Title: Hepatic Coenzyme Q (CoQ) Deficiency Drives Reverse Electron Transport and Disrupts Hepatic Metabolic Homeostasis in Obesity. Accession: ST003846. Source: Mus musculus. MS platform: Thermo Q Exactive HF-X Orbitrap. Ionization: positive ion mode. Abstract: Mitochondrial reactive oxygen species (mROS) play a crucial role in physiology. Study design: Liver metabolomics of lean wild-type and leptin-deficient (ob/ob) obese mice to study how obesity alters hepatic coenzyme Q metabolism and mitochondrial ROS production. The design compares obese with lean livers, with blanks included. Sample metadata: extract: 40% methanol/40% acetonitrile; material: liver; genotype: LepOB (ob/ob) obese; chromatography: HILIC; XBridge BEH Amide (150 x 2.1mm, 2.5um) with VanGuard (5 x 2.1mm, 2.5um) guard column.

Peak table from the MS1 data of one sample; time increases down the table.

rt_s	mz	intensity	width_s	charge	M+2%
370	192.102	2.2e4	15	-	-
370	386.890	1.7e4	12	-	-
370	167.154	1.7e4	16	-	-
370	300.126	1.6e4	12	-	-
371	168.123	6.9e4	16	-	-
371	113.108	6.3e4	17	-	-
371	389.258	3.7e4	17	-	-
371	192.888	3.2e4	13	-	-
371	145.014	2.8e4	13	-	-
371	311.980	2.5e4	7	-	-
371	193.984	2.5e4	5	-	-
371	164.967	2.4e4	18	-	-
371	102.969	2.3e4	18	-	-
371	322.848	2.3e4	12	-	-
371	253.239	2.3e4	18	-	-
371	242.054	2.1e4	13	-	-
371	115.087	1.7e4	12	-	-
371	171.138	1.6e4	24	-	-
371	142.123	1.5e4	17	-	-
371	147.992	1.5e4	20	-	-
372	154.059	1.7e5	10	-	-
372	297.991	1.5e5	18	-	-
372	177.112	1.2e5	16	-	-
372	254.071	1.1e5	16	-	-
372	129.103	1.1e5	20	-	-
372	133.074	9.6e4	5	-	-
372	296.957	6.9e4	16	-	-
372	276.940	5.2e4	13	-	-
372	152.022	4.9e4	5	-	-
372	140.997	4.5e4	16	-	-
372	214.954	4.4e4	16	-	-
372	362.929	4.2e4	13	-	-
372	122.082	3.5e4	14	-	-
372	213.970	3.2e4	13	-	-
372	204.123	3.1e4	17	-	-
372	114.067	3.0e4	6	-	-
372	240.181	3.0e4	12	-	-
372	253.176	2.8e4	13	-	-
372	97.077	2.7e4	17	-	-
372	200.005	2.7e4	18	-	-
372	220.895	2.6e4	12	-	-
372	222.113	2.6e4	15	-	-
372	139.972	2.3e4	14	-	-
372	202.994	2.2e4	43	-	-
372	141.984	2.2e4	18	-	-
372	106.087	2.0e4	13	-	-
372	299.971	1.9e4	13	-	-
372	339.963	1.8e4	12	-	-
372	261.905	1.7e4	10	-	-
372	179.118	1.7e4	14	-	-
372	196.145	1.6e4	17	-	-
372	227.035	1.6e4	7	-	-
372	433.284	1.6e4	9	-	-
374	143.995	1.7e5	47	-	-
374	136.048	1.5e5	10	-	-
374	118.087	9.9e4	18	-	-
374	345.231	8.8e4	16	-	-
374	162.929	5.8e4	13	-	-
374	145.979	5.6e4	16	-	-
374	212.897	5.4e4	14	-	-
374	202.180	3.7e4	18	-	-
374	120.081	3.5e4	17	-	-
374	131.118	3.3e4	8	-	-
374	297.202	3.0e4	16	-	-
374	194.886	3.0e4	13	-	-
374	230.045	2.7e4	5	-	-
374	172.944	2.7e4	12	-	-
374	371.228	2.7e4	14	-	-
374	161.165	2.6e4	17	-	-
374	298.953	2.6e4	9	-	-
374	178.961	1.7e4	12	-	-
374	222.893	1.7e4	12	-	-
375	265.112	1.6e5	12	-	-
375	202.922	9.7e4	12	-	-
375	310.904	6.6e4	10	-	-
375	268.894	5.0e4	12	-	-
375	122.072	4.5e4	10	-	-
375	263.977	3.5e4	28	-	-
375	173.021	2.9e4	8	-	-
375	334.865	2.3e4	9	-	-
375	86.061	2.0e4	5	-	-
375	98.985	1.9e4	7	-	-
376	250.942	1.8e5	11	-	-
376	120.982	1.6e5	6	-	-
376	140.991	8.3e4	10	-	-
376	269.040	7.2e4	9	-	-
376	392.907	4.9e4	22	-	-
376	544.962	4.0e4	8	-	-
376	152.949	3.5e4	13	-	-
376	266.923	2.9e4	11	-	-
376	345.980	2.4e4	11	-	-
376	217.047	1.7e4	17	-	-
378	219.109	7.0e4	23	-	-
378	242.962	6.6e4	9	-	-
378	105.988	6.3e4	7	-	-
378	291.022	5.6e4	8	-	-
378	281.952	5.0e4	13	-	-
378	266.975	4.7e4	10	-	-
378	148.035	4.5e4	5	-	-
378	204.968	3.5e4	5	-	-
378	136.073	3.5e4	6	-	-
378	282.950	3.5e4	11	-	-
378	425.288	2.4e4	8	-	-
379	468.976	1.8e5	7	-	-
379	269.994	1.8e5	5	-	-
379	366.976	1.8e5	5	-	-
379	532.953	1.7e5	5	-	-
379	267.089	1.6e5	5	-	-
379	550.980	1.4e5	5	-	-
379	187.991	1.4e5	8	-	-
379	614.956	1.3e5	5	-	-
379	301.141	1.2e5	9	-	-
379	578.962	1.2e5	5	-	-
379	466.981	1.2e5	7	-	-
379	632.983	1.1e5	5	-	-
379	450.949	1.1e5	8	-	-
379	458.945	1.0e5	5	-	-
379	472.998	1.0e5	5	-	-
379	448.979	9.9e4	5	-	-
379	393.298	9.5e4	5	-	-
379	146.019	9.4e4	5	-	-
379	413.266	9.4e4	5	-	-
379	390.994	8.6e4	5	-	-
379	335.126	8.3e4	8	-	-
379	351.997	8.0e4	5	-	-
379	376.942	7.7e4	5	-	-
379	438.917	7.6e4	5	-	-
379	193.131	7.4e4	9	-	-
379	308.934	7.2e4	6	-	-
379	437.236	7.1e4	8	-	-
379	254.983	5.9e4	5	-	-
379	504.889	5.7e4	5	-	-
379	656.943	4.5e4	5	-	-
379	520.920	4.4e4	5	-	-
379	375.958	4.3e4	5	-	-
379	400.904	3.9e4	7	-	-
379	460.925	3.7e4	5	-	-
379	542.928	3.5e4	5	-	-
379	572.945	3.4e4	5	-	-
379	270.978	3.3e4	5	-	-
379	363.955	3.2e4	9	-	-
379	221.163	2.8e4	7	-	-
379	252.929	2.4e4	8	-	-
379	215.126	2.4e4	8	-	-
379	227.983	2.3e4	5	-	-
380	214.112	1.6e5	17	-	-
380	368.946	1.6e5	9	-	-
380	386.973	1.3e5	9	-	-
380	384.977	9.9e4	9	-	-
380	574.941	7.0e4	5	-	-
380	490.942	6.6e4	5	-	-
380	356.914	5.8e4	8	-	-
380	293.955	5.7e4	7	-	-
380	362.957	5.6e4	9	-	-
380	187.957	5.2e4	14	-	-
380	492.937	4.7e4	5	-	-
380	502.974	4.4e4	10	-	-
380	247.004	4.0e4	10	-	-
380	118.062	3.7e4	8	-	-
380	348.978	3.6e4	7	-	-
380	364.953	3.2e4	5	-	-
380	532.930	3.2e4	5	-	-
380	273.167	2.7e4	46	-	-
380	285.949	2.2e4	14	-	-
380	199.949	2.1e4	33	-	-
381	168.946	1.8e5	13	-	-
381	138.993	1.6e5	8	-	-
381	286.943	1.6e5	30	1	-
381	185.959	1.1e5	19	-	-
381	280.954	1.1e5	10	-	-
381	318.900	8.7e4	6	-	-
381	122.981	7.8e4	13	-	-
381	340.882	7.7e4	5	-	-
381	326.936	7.2e4	6	-	-
381	408.939	6.3e4	14	-	-
381	462.959	4.8e4	11	-	-
381	446.847	4.8e4	7	-	-
381	105.013	4.7e4	8	-	-
381	296.918	4.5e4	11	-	-
381	402.883	4.5e4	9	-	-
381	184.972	4.5e4	27	-	-
381	156.113	3.4e4	25	-	-
381	474.910	3.3e4	8	-	-
381	410.934	3.2e4	7	-	-
381	241.000	1.7e4	21	-	-
383	420.971	6.8e4	36	-	-
383	380.956	5.0e4	31	-	-
383	250.892	4.4e4	29	-	-
383	378.960	4.1e4	38	-	-
383	298.025	3.7e4	4	-	-
383	256.015	3.5e4	5	-	-
383	220.181	3.1e4	61	-	-
383	416.869	3.0e4	5	-	-
384	174.012	7.1e4	6	-	-
384	279.976	6.4e4	8	-	-
384	216.022	3.7e4	6	-	-
384	142.006	3.6e4	44	-	-
384	164.967	3.4e4	12	-	-
384	228.016	3.1e4	6	-	-
384	374.011	3.1e4	5	-	-
384	239.983	3.1e4	5	-	-
384	374.858	2.8e4	26	-	-
384	196.953	2.5e4	10	-	-
384	182.983	2.4e4	27	-	-
384	184.920	2.3e4	25	-	-
385	210.005	1.4e5	7	-	-
385	292.008	1.3e5	7	-	-
385	188.023	9.7e4	7	-	-
385	266.098	8.5e4	9	-	-
385	249.998	7.5e4	6	-	-
385	267.059	6.6e4	7	-	-
385	210.990	6.3e4	5	-	-
385	232.972	4.0e4	6	-	-
385	140.999	3.7e4	12	-	-
385	315.969	3.3e4	8	-	-
385	85.029	3.1e4	7	-	-
385	207.987	1.9e4	5	-	-
385	157.134	1.6e4	10	-	-
386	102.092	1.8e5	8	-	-
386	265.061	1.6e5	7	-	-
386	200.069	1.4e5	10	-	-
386	103.040	1.3e5	8	-	-
386	199.999	1.2e5	23	-	-
386	282.087	8.5e4	5	-	-
386	353.994	6.8e4	7	-	-
386	355.992	6.6e4	7	-	-
386	297.202	6.3e4	10	-	-
386	260.081	5.7e4	7	-	-
386	233.966	4.7e4	7	-	-
386	273.959	4.6e4	7	-	-
386	205.996	4.2e4	10	-	-
386	284.086	3.7e4	6	-	-
386	161.165	3.2e4	29	-	-
386	284.207	3.1e4	7	-	-
386	167.995	3.0e4	8	-	-
386	182.025	3.0e4	8	-	-
386	166.052	2.9e4	26	-	-
386	140.995	2.8e4	8	-	-
386	162.625	2.8e4	8	-	-
386	222.967	2.7e4	31	-	-
386	161.602	2.6e4	7	-	-
386	367.994	2.0e4	6	-	-
388	112.979	9.1e4	25	-	-
388	253.176	6.2e4	11	-	-
388	162.623	4.2e4	8	-	-
388	102.128	2.8e4	31	-	-
388	177.981	2.4e4	22	-	-
388	139.971	2.4e4	24	-	-
388	76.076	2.3e4	16	-	-
388	99.979	2.2e4	26	-	-
388	140.986	1.6e4	9	-	-
389	297.991	1.4e5	18	1	-
389	87.045	5.6e4	15	-	-
389	240.181	4.0e4	22	-	-
389	140.997	3.8e4	19	-	-
389	219.018	2.9e4	18	-	-
389	178.961	2.1e4	27	-	-
389	176.997	1.7e4	14	-	-
390	158.973	1.3e5	47	-	-
390	269.040	8.9e4	6	-	-
390	296.957	6.8e4	19	-	-
390	267.885	5.9e4	18	-	-
390	179.995	5.6e4	25	-	-
390	291.022	4.3e4	6	-	-
390	173.021	4.2e4	6	-	-
390	181.974	4.1e4	18	-	-
390	200.005	3.4e4	14	-	-
390	98.985	3.3e4	5	-	-
390	241.050	3.2e4	24	-	-
390	338.945	3.0e4	19	-	-
390	298.953	2.9e4	16	-	-
390	167.049	2.5e4	26	-	-
390	184.046	2.5e4	46	-	-
390	139.972	2.4e4	12	-	-
390	290.884	2.1e4	17	-	-
390	196.918	1.9e4	14	-	-
390	125.025	1.7e4	13	-	-
390	236.897	1.6e4	13	-	-
391	338.968	1.5e5	20	1	-
391	256.965	9.8e4	19	-	-
391	145.979	9.2e4	17	-	-
391	310.904	8.4e4	27	-	-
391	255.981	4.7e4	21	-	-
391	176.023	3.4e4	16	-	-
391	344.880	3.2e4	18	-	-
391	175.001	3.1e4	41	-	-
391	274.975	2.9e4	18	-	-
391	280.926	2.6e4	17	-	-
391	234.197	2.6e4	19	-	-
391	204.016	2.5e4	22	-	-
391	260.906	2.4e4	21	-	-
391	444.932	2.4e4	15	-	-
391	141.984	2.4e4	18	-	-
391	426.883	2.0e4	10	-	-
391	259.908	1.6e4	8	-	-
393	144.102	1.4e5	7	-	-
393	204.940	1.3e5	28	-	-
393	214.954	3.9e4	17	-	-
393	102.969	3.2e4	18	-	-
394	244.932	1.5e5	26	-	-
394	140.068	1.4e5	7	-	-
394	159.970	9.2e4	22	-	-
394	162.050	6.8e4	7	-	-
394	96.958	6.2e4	51	-	-
394	221.035	4.9e4	6	-	-
394	180.008	3.9e4	8	-	-
394	213.970	3.4e4	18	-	-
394	286.918	3.2e4	14	-	-
394	288.916	2.9e4	16	-	-
394	311.966	2.8e4	5	-	-
394	460.963	2.0e4	19	-	-
394	299.971	2.0e4	16	-	-
394	138.993	2.0e4	12	-	-
394	450.844	1.7e4	12	-	-
394	302.869	1.6e4	18	-	-
395	82.066	6.9e4	8	-	-
395	119.084	4.6e4	8	-	-
395	320.918	4.0e4	17	-	-
395	386.890	3.4e4	13	-	-
395	172.944	3.0e4	16	-	-
395	156.979	2.2e4	33	-	-
395	130.933	2.1e4	20	-	-
395	279.942	2.0e4	16	-	-
395	410.851	1.6e4	9	-	-
397	138.968	1.8e5	27	-	-
397	268.894	8.4e4	29	-	-
397	362.929	4.6e4	18	-	-
397	334.865	3.6e4	21	-	-
397	137.984	2.3e4	30	-	-
397	308.886	2.3e4	25	-	-
397	218.896	2.2e4	22	-	-
398	162.929	8.0e4	27	-	-
398	117.066	4.7e4	8	-	-
398	278.908	3.4e4	17	-	-
398	238.915	2.6e4	26	-	-
398	215.126	2.4e4	18	-	-
398	402.922	2.4e4	21	-	-
398	70.066	1.9e4	17	-	-
398	118.123	1.9e4	18	-	-
398	154.947	1.8e4	10	-	-
398	147.992	1.8e4	19	-	-
398	284.867	1.7e4	18	-	-
398	316.002	1.7e4	16	-	-
398	368.841	1.5e4	13	-	-
398	219.037	1.5e4	14	-	-
399	202.922	1.1e5	27	-	-
399	131.082	6.0e4	8	-	-
399	350.897	4.3e4	21	-	-
399	440.829	1.9e4	16	-	-
399	115.087	1.6e4	26	-	-
400	283.063	1.5e4	12	-	-
402	160.108	1.7e5	7	-	-
402	176.103	1.5e5	17	-	-
402	231.084	2.2e4	43	-	-
402	130.098	1.6e4	15	-	-
402	299.183	1.6e4	8	-	-
402	72.082	1.5e4	21	-	-
403	145.015	3.5e4	14	-	-
403	146.949	1.8e4	15	-	-
405	191.154	6.4e4	139	-	-
405	72.045	4.1e4	7	-	-
405	197.104	2.7e4	8	-	-
405	204.123	2.5e4	35	-	-
405	117.103	1.9e4	51	-	-
405	195.172	1.8e4	100	-	-
405	161.092	1.6e4	15	-	-
406	244.095	3.9e4	6	-	-
406	97.077	3.8e4	196	-	-
406	138.055	1.7e4	37	-	-
407	132.077	8.6e4	16	-	-
407	190.144	8.4e4	10	-	-
407	330.137	4.1e4	522	-	-
407	160.097	3.9e4	33	-	-
407	136.074	3.3e4	33	-	-
407	187.058	3.2e4	23	-	-
407	266.077	2.7e4	7	-	-
407	281.090	2.5e4	38	-	-
407	178.142	2.0e4	44	-	-
407	323.033	1.9e4	17	-	-
407	430.976	1.9e4	14	-	-
407	213.153	1.7e4	36	-	-
407	255.157	1.6e4	9	-	-
407	170.097	1.6e4	29	-	-
407	132.965	1.5e4	9	-	-
408	263.012	1.1e5	12	-	-
408	301.141	7.3e4	38	-	-
408	148.097	5.3e4	9	-	-
408	159.077	5.1e4	8	-	-
408	263.074	3.9e4	14	-	-
408	275.005	3.8e4	10	-	-
408	106.087	3.6e4	42	-	-
408	368.976	3.2e4	12	-	-
408	223.019	3.2e4	16	-	-
408	136.062	3.0e4	32	-	-
408	178.108	3.0e4	19	-	-
408	216.123	2.5e4	8	-	-
408	257.004	2.4e4	6	-	-
408	317.016	2.2e4	17	-	-
408	112.076	2.1e4	9	-	-
408	83.086	1.9e4	13	-	-
